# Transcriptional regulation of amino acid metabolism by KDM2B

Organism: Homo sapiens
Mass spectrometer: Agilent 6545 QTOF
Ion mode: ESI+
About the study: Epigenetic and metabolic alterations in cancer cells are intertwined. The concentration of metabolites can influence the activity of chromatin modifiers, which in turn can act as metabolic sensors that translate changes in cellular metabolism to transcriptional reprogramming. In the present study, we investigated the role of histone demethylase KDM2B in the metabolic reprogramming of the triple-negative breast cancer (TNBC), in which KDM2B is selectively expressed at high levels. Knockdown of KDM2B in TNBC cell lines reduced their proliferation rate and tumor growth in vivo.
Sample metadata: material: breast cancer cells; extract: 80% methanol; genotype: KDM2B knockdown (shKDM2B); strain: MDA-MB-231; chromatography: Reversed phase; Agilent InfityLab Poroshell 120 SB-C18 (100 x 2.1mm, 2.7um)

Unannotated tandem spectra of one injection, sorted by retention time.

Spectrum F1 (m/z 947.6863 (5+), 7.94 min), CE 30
776.3868|20
787.9031|31
788.3975|36
905.4438|37
925.4948|19
944.8876|20
945.1081|21
1091.0782|20
1091.3175|23
1095.3291|24
1095.5698|63
1095.8107|100
1096.0859|97
1096.3269|61
1096.5680|24
1246.3159|27
1574.8267|22
1575.7755|26

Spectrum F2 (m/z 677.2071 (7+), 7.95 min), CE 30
401.1488|18
519.2883|29
525.6081|21
569.2617|52
648.3215|19
739.8723|28
773.3184|27
776.3869|30
787.9003|100
788.4030|100
788.9086|38
886.3774|39
887.3793|22
905.4256|43
1119.5504|18
1248.6144|30
2463.8616|19
3230.3901|19

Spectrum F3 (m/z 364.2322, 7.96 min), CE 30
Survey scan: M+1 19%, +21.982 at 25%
58.0660|68
97.0655|41
101.0603|33
115.0753|35
152.0573|100
169.0496|31
189.8419|26
229.2532|26
308.8088|41
318.7930|34

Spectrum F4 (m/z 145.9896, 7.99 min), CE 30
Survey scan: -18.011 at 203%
102.0817|100
118.9671|95
121.9665|77
140.0199|57
143.1548|68

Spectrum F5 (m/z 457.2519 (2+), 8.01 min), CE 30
70.0657|64
72.0818|16
86.0970|100
87.1006|8
97.7365|11
102.0553|14
130.0496|11
148.0601|32
171.1133|15
185.1643|63
213.1590|32
242.1518|17
243.1090|14
249.1103|14
328.1499|11
339.1717|10
346.1620|17
356.1911|18

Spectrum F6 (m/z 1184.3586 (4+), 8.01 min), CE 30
788.4042|16
1180.3655|16
1184.3757|25
1374.2058|18
1374.7292|22
1389.7345|17
1390.0785|17
1390.3735|23
1455.0935|24
1460.1075|26
1460.4252|95
1460.7428|100
1461.1135|73
1461.4314|40
1461.7494|23
1574.8265|70
1575.8314|48
1576.8096|23

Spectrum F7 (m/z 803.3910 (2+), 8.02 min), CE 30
129.1018|100
242.1482|14
327.2384|6
337.2249|14
355.2366|13
750.3469|7
879.3862|5
980.4327|7
1077.4982|40
1078.5068|14
1164.5269|13
1165.5074|7
1179.4435|5
1251.5465|60
1252.5580|31
1253.5674|5
1364.6274|15
1365.6321|11

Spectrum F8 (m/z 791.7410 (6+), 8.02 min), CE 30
355.1603|56
403.2296|44
649.8429|59
722.8715|100
723.3730|98
723.8739|47
769.8829|39
773.9102|55
774.1348|40
789.3922|47
827.9395|47
828.4368|48
916.3767|77
950.8106|57
977.5272|47
1003.5138|45
1042.5145|48
1444.7260|38

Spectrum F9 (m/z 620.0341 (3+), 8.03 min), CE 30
171.1133|34
199.1090|35
233.1507|28
330.1992|39
656.9199|37
670.9084|24
742.4486|32
742.9491|50
743.4513|49
750.9452|100
751.4515|86
751.9675|27
755.9515|81
756.4431|66
764.9586|47
765.4583|31
850.5114|26
854.9989|26

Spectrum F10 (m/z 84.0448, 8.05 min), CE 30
55.0553|12
56.0503|22
67.0547|2
71.9525|1
84.0448|100

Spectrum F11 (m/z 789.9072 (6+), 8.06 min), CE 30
776.3868|25
779.9073|17
787.8940|92
788.4017|100
886.3718|52
887.3793|21
905.4472|31
917.2455|17
917.4827|17
918.0101|16
934.9938|19
935.2700|32
935.5093|17
952.4812|15
1119.5859|29
1248.6144|28
1249.6193|19
1574.8268|16

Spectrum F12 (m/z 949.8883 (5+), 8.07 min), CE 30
403.2295|40
722.8774|37
723.3754|37
819.4419|38
826.4195|45
947.0953|37
1003.5137|41
1025.5173|35
1031.5284|46
1094.3328|54
1094.5731|67
1099.3284|35
1101.5787|59
1101.8917|51
1170.6183|42
1444.7290|100
1445.7194|65
1465.7964|47

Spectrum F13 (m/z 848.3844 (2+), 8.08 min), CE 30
136.0750|32
186.0883|21
262.0728|36
279.0958|40
296.1248|31
716.3406|100
717.3414|34
829.4286|40
944.4427|74
945.4648|29
1116.4978|58
1117.4905|24
1173.5150|30
1273.5907|30
1301.5885|65
1302.5697|31
1372.6453|42
1373.6602|25

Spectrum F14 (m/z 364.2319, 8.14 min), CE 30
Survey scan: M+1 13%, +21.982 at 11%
58.0660|68
97.0655|52
101.0603|44
115.0765|50
152.0573|100
169.0871|80
217.8820|37
318.7930|47

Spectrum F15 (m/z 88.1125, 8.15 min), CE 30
56.0503|4
70.0657|100
72.0452|3
72.9987|11

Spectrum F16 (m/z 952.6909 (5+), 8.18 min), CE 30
798.1734|54
907.4703|54
949.8936|73
977.5272|70
977.8461|64
993.5187|52
1031.5240|59
1031.8698|100
1098.5684|59
1101.5790|73
1101.8911|60
1170.6184|78
1171.6067|53
1280.6442|53
1369.7091|59
1370.7194|60
1458.7330|83
1459.7375|99

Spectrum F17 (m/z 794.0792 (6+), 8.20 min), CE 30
344.1306|51
544.2022|50
729.8774|100
730.3826|65
741.4016|46
764.8828|47
770.1463|43
773.9102|50
786.9158|48
803.3961|50
822.6775|69
827.4200|45
873.4798|41
901.4593|41
911.9987|45
945.5217|52
951.1444|57
1239.1278|43

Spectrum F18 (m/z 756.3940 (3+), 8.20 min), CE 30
157.1338|35
160.7598|20
168.6334|24
185.1287|100
216.1356|57
240.1345|29
276.1347|42
284.1973|42
291.0673|22
375.1991|22
592.7528|22
2136.4702|25

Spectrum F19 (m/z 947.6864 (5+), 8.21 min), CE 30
519.2883|22
787.9006|20
905.4444|32
944.5021|20
944.6948|30
944.8876|25
952.5090|18
1091.5569|20
1095.5698|68
1095.8107|100
1096.0859|54
1096.3269|41
1096.5680|46
1119.5603|23
1246.3577|25
1246.6498|22
1574.8387|28
1575.7657|23

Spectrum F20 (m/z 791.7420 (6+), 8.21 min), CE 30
403.2296|54
660.3381|47
722.8775|100
723.3755|69
723.8740|72
769.6600|51
773.6448|54
773.8898|51
785.3896|44
789.3711|43
795.9111|48
798.1734|48
819.1973|68
822.4313|47
907.4704|68
916.3767|51
1003.5139|61
1239.6245|58

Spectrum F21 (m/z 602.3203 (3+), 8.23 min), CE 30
129.1030|100
138.6983|9
200.1040|9
218.8983|8
226.1535|41
240.1345|31
277.1165|17
315.1675|45
325.3490|9
341.1830|9
373.2286|10
405.2184|8
443.2604|9
503.2284|14
506.2291|10
520.2438|26
572.3012|9
685.4128|11

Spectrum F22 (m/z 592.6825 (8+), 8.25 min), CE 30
358.2014|21
519.2883|23
541.5748|18
560.9169|58
569.2617|45
648.3372|20
688.8464|25
787.9062|100
788.4044|52
788.9086|39
905.4256|26
2813.7554|25
3972.3958|25

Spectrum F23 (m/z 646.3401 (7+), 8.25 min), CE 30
530.1981|53
569.2617|87
612.1457|36
679.8643|100
680.3689|56
689.3611|86
773.3184|62
802.4466|41
886.3774|73
903.4907|40
929.2717|32
1032.5303|54
1358.7651|51

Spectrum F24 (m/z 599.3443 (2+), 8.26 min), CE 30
84.0813|39
86.0971|21
101.0709|14
129.1025|100
184.1079|11
209.0915|33
226.1190|22
239.1495|24
240.1346|36
243.1449|19
257.1612|11
260.1956|27
268.1311|10
339.2022|24
370.2445|13
371.2262|13
372.1845|14
810.4400|10

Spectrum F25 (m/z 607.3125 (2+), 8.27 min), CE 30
84.0813|22
87.0559|8
88.5541|7
120.0813|22
136.0760|100
137.0797|11
166.0872|21
173.8418|7
216.0995|8
250.1202|8
278.1476|8
336.4510|7
542.3289|12
679.0582|8
885.4774|15

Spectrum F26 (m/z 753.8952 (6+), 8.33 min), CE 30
569.2617|32
679.8606|100
680.3689|58
689.3611|45
773.3184|35
802.4466|29
830.4305|39
843.9622|34
863.4789|42
880.7478|30
881.2438|49
886.3774|88
887.3793|31
903.4907|72
1032.5303|71
1082.1100|32
1358.7177|55
1359.7157|35

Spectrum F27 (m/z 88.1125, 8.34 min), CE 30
56.0502|4
70.0657|100
72.9988|9

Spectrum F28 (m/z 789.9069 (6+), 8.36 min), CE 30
519.2891|22
773.3183|20
776.3826|25
787.8987|100
788.4030|78
886.3676|53
887.3623|28
895.4835|22
905.4387|35
906.4341|19
917.5090|19
934.9938|19
935.2604|28
935.5092|19
952.0074|17
1018.5140|18
1119.5458|24
1248.6091|24

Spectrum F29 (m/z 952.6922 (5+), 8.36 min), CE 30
355.1603|50
417.2468|44
729.8773|48
803.3960|44
822.1853|47
907.4703|40
949.6992|44
977.8381|69
993.5187|55
1025.5173|51
1031.8698|59
1101.5790|40
1101.8911|48
1170.6184|53
1361.7151|52
1458.7410|100
1459.7346|83
1465.7864|49

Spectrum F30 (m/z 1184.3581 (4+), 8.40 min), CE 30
1180.3652|24
1185.8846|20
1346.4036|19
1374.7302|25
1389.7343|17
1390.0782|20
1403.2483|20
1454.7775|28
1455.0933|17
1460.1074|25
1460.4249|97
1460.7426|100
1461.1133|93
1461.4312|57
1461.7491|36
1574.8271|78
1575.7769|53
1576.7770|30

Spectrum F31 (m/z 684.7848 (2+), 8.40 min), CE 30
104.0535|31
130.0650|32
132.0803|19
133.0605|82
136.0761|56
159.0910|100
185.0569|21
212.0681|17
214.1185|18
216.1145|24
230.0780|67
244.1079|59
246.0913|18
247.1048|78
251.1022|16
279.0959|29
301.1267|17
595.2106|22

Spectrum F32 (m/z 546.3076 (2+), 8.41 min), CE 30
84.0813|6
86.0970|100
129.1023|24
136.0758|15
157.1335|59
185.1284|32
204.1347|16
244.0934|9
249.1587|9
278.1124|7
302.1353|6
315.1323|15
407.1595|7
461.1692|6
478.1953|13
591.2774|6
794.4053|19
907.4707|6

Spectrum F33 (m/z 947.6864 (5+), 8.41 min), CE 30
387.1524|30
519.2871|26
787.8976|50
788.4029|38
905.4479|42
944.3011|25
944.6947|38
1091.0780|28
1095.3290|32
1095.5697|100
1095.8104|81
1096.0858|71
1096.3268|58
1096.5677|42
1119.5540|25
1246.3574|27
1574.8328|39
1575.8335|38

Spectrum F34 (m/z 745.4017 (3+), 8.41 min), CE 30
183.1497|51
200.1040|100
201.0875|87
211.1455|38
218.1140|52
416.2141|53
433.2114|41
524.2850|38
597.8221|34
778.3731|70
794.4439|31
794.9326|49
829.4103|31
847.4146|43
852.9869|31
853.4833|34
865.4316|46
910.5117|37

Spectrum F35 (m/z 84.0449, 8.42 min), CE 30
50.9405|1
55.0552|16
56.0503|20
71.9525|2
84.0455|100

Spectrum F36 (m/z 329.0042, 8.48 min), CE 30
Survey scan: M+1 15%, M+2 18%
57.0709|7
59.0322|6
61.0112|4
71.0863|6
72.0516|4
73.0473|3
75.0272|15
85.1018|4
91.0577|5
93.0372|9
98.9846|100
117.0738|4
174.9936|10
176.9904|7
185.0808|4
283.1823|5

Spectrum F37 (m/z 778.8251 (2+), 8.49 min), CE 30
120.0650|42
136.0764|87
159.0912|100
186.0879|45
189.0875|34
212.0681|37
216.1115|24
229.0920|41
233.0934|38
244.1079|41
251.1022|43
257.1259|23
279.0967|79
317.1259|25
343.1459|24
479.1694|26
550.1996|31
595.2243|29

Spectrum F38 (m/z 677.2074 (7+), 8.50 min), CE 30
519.2883|35
525.6081|24
530.1865|33
569.2595|69
776.3868|33
787.8914|76
788.4020|100
788.9085|32
789.4131|28
886.3773|53
895.9654|24
905.4255|50
906.4341|29
935.2380|27
1018.4833|25
1119.5504|47
1120.5814|26
1248.6144|41

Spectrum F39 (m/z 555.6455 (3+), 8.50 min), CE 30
136.0760|73
419.7479|42
489.7883|29
495.6176|96
495.9527|51
501.2854|44
501.6262|43
501.9567|37
538.8242|53
539.3228|42
555.6500|100
606.3552|60
620.3580|89
620.8566|49
662.9047|31
716.9238|31
1275.9631|26
1450.5774|26

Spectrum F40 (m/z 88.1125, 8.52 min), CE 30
56.0503|4
69.0706|3
70.0662|100
72.0451|3
72.9988|8

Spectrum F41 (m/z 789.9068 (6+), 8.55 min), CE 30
519.2883|28
757.3152|22
776.3868|23
787.8989|100
788.4048|84
886.3493|70
887.3793|28
895.4823|26
905.4182|49
906.4341|21
917.2455|23
917.7404|35
934.9938|25
935.2429|46
935.5092|23
1018.5140|21
1119.5503|31
1248.6144|23

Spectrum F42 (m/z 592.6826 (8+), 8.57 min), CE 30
519.2883|50
541.3239|30
560.9169|65
569.2617|100
776.3869|34
787.9008|85
788.4044|58
905.4514|45
1119.5859|34
1248.6144|56
1755.1077|36
2180.7939|35

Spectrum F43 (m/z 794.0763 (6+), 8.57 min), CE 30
397.0128|64
417.2468|81
545.2271|62
580.5438|63
602.5074|87
729.8774|97
745.6319|73
773.8898|75
787.3347|73
816.9116|77
819.6868|96
880.9709|76
907.8076|81
950.5048|81
3195.1562|100

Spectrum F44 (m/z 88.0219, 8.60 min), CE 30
56.0503|5
69.0709|7
70.0662|100
72.9988|10

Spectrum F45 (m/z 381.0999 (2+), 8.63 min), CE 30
57.0710|4
70.0657|4
71.0864|5
114.0379|15
122.0278|3
130.0497|10
145.0613|4
160.0431|100
161.0474|5
176.0717|9
177.0329|14
217.0637|15
220.0426|6
231.0447|20
235.0225|8
295.0740|3
298.0531|23

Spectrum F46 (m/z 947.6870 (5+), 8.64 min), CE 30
787.8997|53
788.3994|29
886.3727|28
905.4207|36
944.5021|25
944.6948|23
944.8876|34
947.6761|24
1091.5569|31
1095.3291|24
1095.5698|47
1095.8107|100
1096.0859|75
1096.3269|50
1096.5680|24
1119.5503|23
1574.8258|37
1575.8348|25

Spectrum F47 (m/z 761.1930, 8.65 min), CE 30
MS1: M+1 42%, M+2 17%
130.0496|24
145.0610|10
160.0429|11
176.0715|16
177.0327|28
195.0266|6
217.0635|19
220.0423|7
231.0444|48
235.0219|19
265.0309|6
295.0744|14
297.0892|10
298.0526|100
335.1088|5
352.0633|10
473.1195|9
527.1227|11

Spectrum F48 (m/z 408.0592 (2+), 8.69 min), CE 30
57.0709|5
60.2119|4
70.0807|11
71.0863|4
91.6173|5
114.0383|21
119.2346|4
160.0431|100
190.8381|4
248.9016|9
264.9409|8
290.9544|8
318.9496|11
319.9514|5
328.0259|5
359.9958|7
382.9761|7
646.2757|5

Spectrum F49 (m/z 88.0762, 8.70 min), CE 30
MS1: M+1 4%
56.0503|1
69.0707|1
70.0663|24
72.9988|2
88.0763|100

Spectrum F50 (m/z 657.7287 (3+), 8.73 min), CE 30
171.1133|27
199.1063|35
226.1185|18
233.1508|18
330.1995|38
677.9183|17
713.4590|25
799.4951|47
799.9946|35
807.4916|100
807.9932|75
808.4958|38
812.5007|33
813.0062|32
822.0067|20
906.5638|16
911.5550|20
912.0511|25

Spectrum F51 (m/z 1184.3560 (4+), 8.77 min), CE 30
787.9020|30
1185.8849|23
1310.6760|19
1346.7319|17
1347.0601|17
1374.7230|20
1389.7346|18
1454.7777|20
1455.4207|30
1460.4253|79
1460.7429|100
1461.1136|92
1461.4315|68
1461.7495|29
1462.1206|19
1574.8274|97
1575.7905|64
1576.7845|23

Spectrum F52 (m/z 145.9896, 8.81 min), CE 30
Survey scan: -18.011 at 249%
102.0817|78
112.0928|42
113.9641|62
118.9683|100

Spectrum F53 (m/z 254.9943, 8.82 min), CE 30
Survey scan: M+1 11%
57.0709|8
83.0862|3
95.0863|3
105.0338|100
106.0374|3
121.1011|4
161.0968|20
196.0067|4

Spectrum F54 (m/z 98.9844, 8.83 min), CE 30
55.0552|1
57.0456|1
58.0295|1
70.0663|1
71.0499|2
80.9746|1
83.0862|1
98.9846|100

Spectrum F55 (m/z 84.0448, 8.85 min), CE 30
55.0552|19
56.0504|23
70.9858|1
71.9525|2
84.0448|100

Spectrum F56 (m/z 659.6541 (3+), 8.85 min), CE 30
136.0745|69
209.0916|55
226.1185|61
341.1471|29
359.1550|49
587.2480|29
643.3405|26
750.3079|36
756.4070|41
765.4048|26
814.3931|48
814.9003|29
885.4523|37
956.5073|83
995.5120|31
1114.5554|100
1115.5820|50
1116.5723|27

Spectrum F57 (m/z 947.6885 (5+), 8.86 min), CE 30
519.2883|28
787.9007|29
788.3984|53
905.4421|39
906.4341|27
945.1081|32
952.4811|30
952.9832|28
1091.3175|31
1095.3292|41
1095.5699|100
1095.8107|85
1096.0859|63
1096.3269|68
1096.5680|41
1119.5503|29
1574.8285|40
1575.7755|32

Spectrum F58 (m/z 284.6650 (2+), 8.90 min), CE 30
70.1414|6
72.0818|24
81.0707|3
109.1015|3
120.0812|100
121.0847|6
166.0869|15
287.1508|33
288.1552|4
304.1777|25
305.1766|3
375.2474|5
404.2299|3
421.2530|28
422.2549|6

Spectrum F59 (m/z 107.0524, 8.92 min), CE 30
75.0271|50
79.0550|37
80.0503|23
82.0431|20
86.9620|19
88.0763|27
89.0422|29
91.0552|74
93.0376|54
105.0706|43
107.0513|100

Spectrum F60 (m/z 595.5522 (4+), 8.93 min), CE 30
178.7906|68
247.9915|64
471.6001|71
518.2686|100
554.2736|85
568.2712|82
632.3253|92
677.3494|96
860.0001|77

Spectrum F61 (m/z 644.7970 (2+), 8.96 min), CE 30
102.0553|23
114.0554|34
130.0496|20
133.0618|33
148.0598|84
219.0973|57
229.0808|52
231.0980|19
240.0992|17
244.0930|100
246.1096|26
326.1687|14
357.1425|70
369.1389|18
470.2238|26
488.1987|20
571.2768|16
682.2921|14

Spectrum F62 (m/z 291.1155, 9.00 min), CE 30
87.0268|5
115.0211|4
159.0911|100
160.0950|4
253.8791|6
291.1157|7

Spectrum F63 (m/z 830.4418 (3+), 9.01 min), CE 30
186.1240|19
195.0756|20
200.1039|18
213.0879|35
214.1541|17
230.1146|80
262.1046|36
358.1754|46
359.1534|100
458.2338|16
769.4374|19
906.4861|22
1005.5674|22
1006.5661|15
1104.6431|36
1105.6130|24
1462.7675|37
1463.7858|24

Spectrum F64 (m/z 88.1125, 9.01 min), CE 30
56.0502|4
70.0657|100
72.0452|3
72.9988|10

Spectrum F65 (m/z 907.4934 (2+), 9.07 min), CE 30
129.1025|14
195.0757|11
200.1040|11
214.1542|11
230.1152|57
242.1482|13
358.1695|47
471.2603|13
486.2403|22
571.3286|10
599.3195|32
670.3649|14
787.4368|100
788.4434|38
1073.6189|12
1074.6206|13
1155.6079|11
1343.7375|14

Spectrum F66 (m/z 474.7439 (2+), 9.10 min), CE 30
70.0657|32
70.3027|10
84.0814|12
86.0971|45
102.0554|13
129.1026|23
130.0647|14
132.1019|37
159.0911|79
170.0609|100
199.1063|9
227.1022|35
243.1335|19
289.1324|15
356.1471|29
445.2257|13
469.2300|12
487.2391|43

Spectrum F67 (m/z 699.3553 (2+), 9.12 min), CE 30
129.1024|100
136.0760|43
186.1237|55
235.1455|27
569.3005|15
574.2932|25
574.8026|25
583.2999|30
583.8080|25
591.2501|39
704.3297|28
789.4135|16
817.4228|48
874.4406|57
875.4422|22
891.4552|39
1002.5200|42
1003.5142|25

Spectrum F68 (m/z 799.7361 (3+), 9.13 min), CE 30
166.0851|68
186.0879|20
187.1449|100
212.1032|24
216.0964|27
231.1113|28
276.1347|85
277.1165|60
313.1517|28
431.2682|40
445.2765|23
484.2228|24
579.3649|56
580.3714|24
638.2787|23
872.9905|25
889.5396|40
1002.6101|34

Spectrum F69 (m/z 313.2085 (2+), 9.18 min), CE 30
57.0709|6
69.7917|9
73.0290|9
80.0551|11
87.0443|5
89.0605|100
91.0552|18
102.0681|14
124.0811|9
133.0866|67
146.0942|7
149.0233|9
155.0987|7
169.0850|5
177.1133|18
226.8783|9
266.8732|17
284.8848|8

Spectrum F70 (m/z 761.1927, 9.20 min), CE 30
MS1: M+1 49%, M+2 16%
130.0495|22
145.0618|7
160.0434|9
176.0715|17
177.0327|32
195.0267|7
211.0202|7
217.0639|18
220.0428|7
231.0445|43
235.0224|23
265.0312|7
295.0748|12
297.0896|10
298.0530|100
352.0634|8
473.1196|10
527.1243|12

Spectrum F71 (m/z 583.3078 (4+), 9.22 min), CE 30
171.1133|9
173.0531|6
228.1346|24
299.1736|11
339.2664|7
358.7036|10
619.3480|9
640.3792|6
701.8364|8
702.3304|7
716.4118|100
717.4124|30
815.4742|19
816.4911|9
886.5027|25
959.9976|14
1014.6102|10
1203.5487|11

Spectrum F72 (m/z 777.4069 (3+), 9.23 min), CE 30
171.1133|13
228.1349|51
299.1736|18
313.2253|18
716.4116|100
717.4152|36
815.4742|22
886.5046|41
887.5049|12
894.4667|12
959.9976|15
960.5056|14
995.5120|18
995.9888|13
1014.6102|15
1015.6225|13
1203.5486|11
1476.8130|11

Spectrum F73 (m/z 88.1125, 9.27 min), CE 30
56.0502|3
70.0657|100
72.0452|3
72.9988|9

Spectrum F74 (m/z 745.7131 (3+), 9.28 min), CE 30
201.0875|56
242.1482|35
272.0887|58
290.0993|90
295.1266|100
385.1318|55
403.1452|70
516.2379|66
914.4855|37
915.4830|31
935.5095|48
935.9982|32
936.5144|33
957.0142|38
971.0090|67
971.4971|45
1062.0356|34
1198.6531|45
